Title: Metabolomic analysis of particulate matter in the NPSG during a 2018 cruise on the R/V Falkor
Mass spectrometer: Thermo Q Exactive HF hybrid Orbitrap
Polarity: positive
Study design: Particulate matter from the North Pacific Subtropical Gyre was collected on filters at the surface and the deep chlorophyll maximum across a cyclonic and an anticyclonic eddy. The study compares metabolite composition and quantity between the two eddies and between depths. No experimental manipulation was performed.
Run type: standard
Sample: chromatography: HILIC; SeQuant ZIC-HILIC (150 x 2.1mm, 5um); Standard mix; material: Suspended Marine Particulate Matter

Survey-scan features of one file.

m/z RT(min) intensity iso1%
96.056 1.15 4.6e4 -
172.181 1.15 4.4e4 -
112.062 1.17 4.0e4 -
105.045 1.18 4.8e4 -
118.123 1.20 6.3e4 -
96.045 1.20 4.4e4 -
202.108 1.20 4.0e4 -
413.988 1.21 4.4e4 -
313.163 1.23 6.0e4 -
106.066 1.26 4.0e4 -
266.160 1.28 4.1e4 -
122.105 1.28 4.0e4 -
162.929 1.28 3.9e4 -
107.050 1.29 4.1e4 -
390.212 1.31 4.5e4 -
119.069 1.31 4.0e4 -
83.050 1.32 4.0e4 -
113.096 1.34 4.4e4 -
225.123 1.36 3.8e4 -
357.191 1.37 4.0e4 -
337.205 1.37 3.8e4 -
228.131 1.39 3.9e4 -
261.133 1.40 4.5e4 -
231.123 1.40 4.4e4 -
183.161 1.40 4.3e4 -
196.097 1.40 4.2e4 -
162.103 1.42 4.4e4 -
232.119 1.42 4.3e4 -
126.103 1.42 4.0e4 -
326.844 1.42 4.0e4 -
294.155 1.42 3.9e4 -
88.051 1.42 3.9e4 -
278.211 1.43 5.5e4 -
227.212 1.43 5.4e4 -
241.004 1.43 4.8e4 -
167.143 1.43 4.2e4 -
346.186 1.45 4.3e4 -
83.086 1.45 4.0e4 -
261.121 1.48 5.1e4 -
368.228 1.48 4.1e4 -
313.045 1.50 4.8e4 -
102.067 1.50 4.5e4 -
114.067 1.50 4.5e4 -
228.160 1.50 4.1e4 -
105.045 1.50 4.1e4 -
228.934 1.50 3.8e4 -
284.927 1.51 5.3e4 -
374.217 1.51 4.9e4 -
410.239 1.51 4.5e4 -
286.165 1.51 4.4e4 -
289.165 1.51 4.0e4 -
96.045 1.53 4.4e4 -
83.050 1.54 4.4e4 -
251.985 1.57 6.1e4 -
349.274 1.59 1.4e5 -
362.314 1.59 9.3e4 -
330.264 1.59 8.6e4 -
327.277 1.59 8.5e4 -
393.286 1.59 8.0e4 -
306.248 1.59 7.5e4 -
326.271 1.59 7.2e4 -
301.216 1.59 6.0e4 -
293.211 1.59 4.8e4 -
378.264 1.59 4.7e4 -
323.222 1.59 4.6e4 -
317.211 1.59 4.4e4 -
219.989 1.59 4.3e4 -
89.060 1.59 4.2e4 -
304.232 1.59 4.2e4 -
378.309 1.61 3.1e5 29
329.157 1.61 9.4e4 -
273.185 1.61 8.4e4 -
269.211 1.61 6.9e4 -
406.340 1.61 6.8e4 -
367.270 1.61 6.7e4 -
308.260 1.61 5.8e4 -
167.154 1.61 5.6e4 -
325.262 1.61 5.5e4 -
327.142 1.61 4.9e4 -
343.227 1.61 4.4e4 -
142.054 1.61 4.4e4 -
284.295 1.61 4.1e4 -
337.206 1.61 4.0e4 -
321.243 1.62 1.7e5 -
377.303 1.62 1.6e5 -
288.290 1.62 7.5e4 -
309.266 1.62 6.0e4 -
295.227 1.62 5.8e4 -
251.164 1.62 5.1e4 -
279.159 1.62 4.2e4 -
324.255 1.64 9.5e4 -
383.264 1.64 8.2e4 -
322.243 1.64 8.0e4 -
112.084 1.64 4.5e4 -
127.112 1.64 3.9e4 -
143.070 1.64 3.8e4 -
323.249 1.65 7.8e4 -
347.218 1.65 4.9e4 -
325.201 1.65 4.6e4 -
289.216 1.65 4.5e4 -
228.196 1.67 2.9e5 -
307.227 1.67 2.2e5 -
192.138 1.67 9.6e4 -
267.159 1.67 8.8e4 -
292.139 1.67 3.8e4 -
339.253 1.68 1.4e5 -
217.107 1.68 1.0e5 -
277.180 1.68 1.0e5 -
295.190 1.68 8.1e4 -
356.248 1.68 7.3e4 -
158.154 1.68 7.3e4 -
264.181 1.68 3.8e4 -
522.198 1.70 1.2e5 -
370.295 1.70 5.4e4 -
216.124 1.70 4.3e4 -
214.180 1.70 4.2e4 -
338.237 1.71 5.7e4 -
223.097 1.73 2.3e5 -
389.123 1.73 2.1e5 -
255.159 1.73 1.8e5 -
406.150 1.73 1.0e5 -
272.186 1.73 9.2e4 -
149.060 1.73 6.9e4 -
165.127 1.73 5.7e4 -
185.154 1.73 5.1e4 -
163.133 1.73 5.0e4 -
179.143 1.73 4.9e4 -
280.176 1.73 4.6e4 -
105.034 1.73 4.3e4 -
348.238 1.73 4.1e4 -
241.107 1.74 1.6e5 -
371.113 1.74 1.4e5 -
411.105 1.74 9.8e4 -
382.258 1.74 6.6e4 -
209.154 1.74 6.3e4 -
239.164 1.74 5.4e4 -
149.133 1.74 5.3e4 -
249.185 1.74 5.1e4 -
207.138 1.74 5.0e4 -
312.910 1.74 4.6e4 -
274.201 1.74 4.5e4 -
266.160 1.74 4.5e4 -
158.027 1.74 4.4e4 -
205.123 1.76 5.1e4 -
413.988 1.76 4.5e4 -
107.050 1.76 4.4e4 -
299.185 1.76 4.0e4 -
341.260 1.78 1.0e5 -
311.222 1.78 8.2e4 -
376.296 1.78 6.8e4 -
359.269 1.78 5.7e4 -
394.304 1.78 5.6e4 -
340.250 1.78 4.9e4 -
159.117 1.78 4.8e4 -
161.132 1.78 4.3e4 -
342.266 1.79 1.7e5 -
476.307 1.79 1.2e5 -
360.276 1.79 1.2e5 -
572.307 1.79 6.5e4 -
361.282 1.79 5.4e4 -
392.289 1.79 5.4e4 -
277.199 1.79 5.3e4 -
136.022 1.79 4.3e4 -
318.155 1.79 3.9e4 -
241.155 1.81 1.5e5 -
343.272 1.81 8.7e4 -
147.117 1.81 6.2e4 -
172.133 1.81 5.9e4 -
520.332 1.81 5.3e4 -
432.280 1.82 1.8e5 -
357.154 1.82 8.7e4 -
339.243 1.82 6.0e4 -
113.096 1.82 4.6e4 -
167.143 1.82 4.2e4 -
99.092 1.84 9.8e4 -
253.180 1.84 5.0e4 -
228.159 1.84 4.6e4 -
379.137 1.84 4.4e4 -
346.186 1.84 4.2e4 -
388.254 1.85 2.8e5 -
241.118 1.85 7.4e4 -
357.254 1.85 7.2e4 -
193.144 1.85 6.1e4 -
243.207 1.85 5.5e4 -
637.307 1.85 4.7e4 -
117.091 1.85 4.4e4 -
152.949 1.85 4.4e4 -
207.102 1.85 4.2e4 -
327.201 1.87 5.9e4 -
175.112 1.87 4.9e4 -
256.264 1.87 4.8e4 -
73.077 1.89 3.1e5 -
344.228 1.89 2.9e5 -
126.103 1.89 2.3e5 -
85.077 1.89 2.3e5 -
102.067 1.89 2.0e5 -
103.087 1.89 1.7e5 -
101.108 1.89 9.0e4 -
154.098 1.89 8.4e4 -
88.051 1.89 6.9e4 -
